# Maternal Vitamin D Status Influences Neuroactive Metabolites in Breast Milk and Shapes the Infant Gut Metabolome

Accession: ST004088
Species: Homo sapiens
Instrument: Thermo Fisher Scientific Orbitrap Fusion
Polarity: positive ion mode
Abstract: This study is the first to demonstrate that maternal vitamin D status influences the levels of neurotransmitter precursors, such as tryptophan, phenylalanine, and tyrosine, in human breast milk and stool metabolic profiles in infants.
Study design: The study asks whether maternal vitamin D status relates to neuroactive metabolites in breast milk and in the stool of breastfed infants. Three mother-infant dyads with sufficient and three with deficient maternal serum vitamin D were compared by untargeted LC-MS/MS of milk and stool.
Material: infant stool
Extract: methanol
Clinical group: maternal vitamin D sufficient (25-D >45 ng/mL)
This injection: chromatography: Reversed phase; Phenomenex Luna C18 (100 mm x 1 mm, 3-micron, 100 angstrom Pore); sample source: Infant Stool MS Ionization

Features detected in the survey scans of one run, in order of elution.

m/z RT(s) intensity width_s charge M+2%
234.127 729 3.6e4 9 - -
253.151 730 7.5e4 10 - -
384.274 731 3.0e4 9 - -
236.939 731 2.5e4 76 - -
446.259 732 3.9e4 9 1 -
429.233 732 3.7e4 8 - -
447.296 732 5.2e4 11 1 -
481.261 732 4.9e4 10 - -
505.341 732 9.7e4 8 1 -
474.290 732 3.0e4 9 1 -
406.233 732 2.2e4 12 - -
371.329 734 5.2e4 3 - -
635.357 734 2.8e4 12 1 -
265.151 735 7.1e4 8 2 -
262.128 735 3.9e4 11 - -
281.643 735 3.0e4 9 - -
248.143 735 2.5e4 9 - -
625.322 736 8.8e4 12 1 9
360.210 737 4.6e4 10 - -
365.232 738 5.3e4 8 1 -
385.243 738 4.7e4 9 - -
402.270 738 4.3e4 8 - -
430.301 738 3.7e4 9 1 -
360.712 739 2.3e4 10 - -
243.134 740 8.8e4 8 1 -
174.112 740 4.5e4 8 - -
314.232 741 5.8e4 9 - -
356.264 741 4.4e4 11 1 -
358.244 741 4.0e4 8 1 -
311.206 741 5.0e4 11 1 -
341.217 741 3.4e4 7 - -
386.275 741 3.3e4 8 - -
510.223 741 2.3e4 8 1 -
457.208 741 8.1e4 12 - -
209.617 741 7.4e4 8 2 -
333.653 741 4.4e4 9 2 -
351.205 741 2.4e4 10 - -
435.252 742 3.4e4 9 1 -
328.233 742 3.1e4 15 - -
333.152 743 1.4e5 9 - -
279.170 743 5.6e4 14 1 -
330.616 743 3.3e4 11 - -
301.155 743 3.1e4 10 1 66
458.211 743 2.4e4 10 - -
525.288 743 4.3e4 9 1 -
206.084 743 3.5e4 5 - -
460.238 743 2.3e4 8 - -
490.285 744 3.7e4 9 1 -
473.259 744 3.0e4 9 - -
371.328 745 5.9e4 4 - -
448.207 745 3.3e4 12 1 -
518.317 745 2.9e4 10 - -
433.208 745 2.6e4 15 - -
318.181 745 5.2e4 9 1 -
206.085 745 3.8e4 4 - -
609.318 746 8.8e4 11 - -
457.171 746 4.3e4 9 - -
434.717 746 2.6e4 8 - -
358.259 747 6.3e4 8 - -
479.278 747 2.9e4 8 1 -
232.131 747 2.3e4 7 - -
162.055 747 3.2e4 10 - -
195.113 747 2.3e4 8 - -
116.107 748 5.3e4 23 - -
231.630 748 7.7e4 8 - -
230.130 748 2.2e4 10 - -
446.296 749 3.5e4 9 1 -
395.156 749 5.7e4 7 1 -
434.216 749 4.9e4 10 - -
353.171 749 2.7e4 10 - -
350.144 750 6.4e4 8 2 -
429.269 750 3.9e4 9 1 -
474.327 750 2.9e4 9 - -
159.044 751 3.5e4 7 - -
371.329 752 4.8e4 20 - -
549.255 752 5.7e4 11 - -
191.633 752 2.3e4 8 - -
524.180 753 1.4e5 8 1 -
243.630 753 5.1e4 8 2 -
503.278 753 3.9e4 7 1 -
592.389 753 1.3e5 8 1 7
534.312 754 2.7e4 8 - -
253.141 754 2.7e4 8 2 -
569.314 754 3.4e4 9 1 -
517.285 754 2.7e4 8 1 -
453.249 755 4.1e4 10 - -
430.301 755 2.5e4 9 - -
156.102 755 6.0e4 8 - -
402.270 755 4.3e4 9 - -
184.097 756 1.3e5 9 1 -
200.143 756 9.1e4 9 1 -
468.264 756 5.6e4 8 - -
128.107 757 1.5e5 8 1 -
372.259 757 4.4e4 12 - -
385.243 757 4.1e4 8 1 -
400.290 757 3.2e4 11 1 -
251.135 757 2.9e4 9 - -
335.160 757 8.1e4 12 - -
355.233 758 5.0e4 11 1 -
127.047 758 2.8e4 13 - -
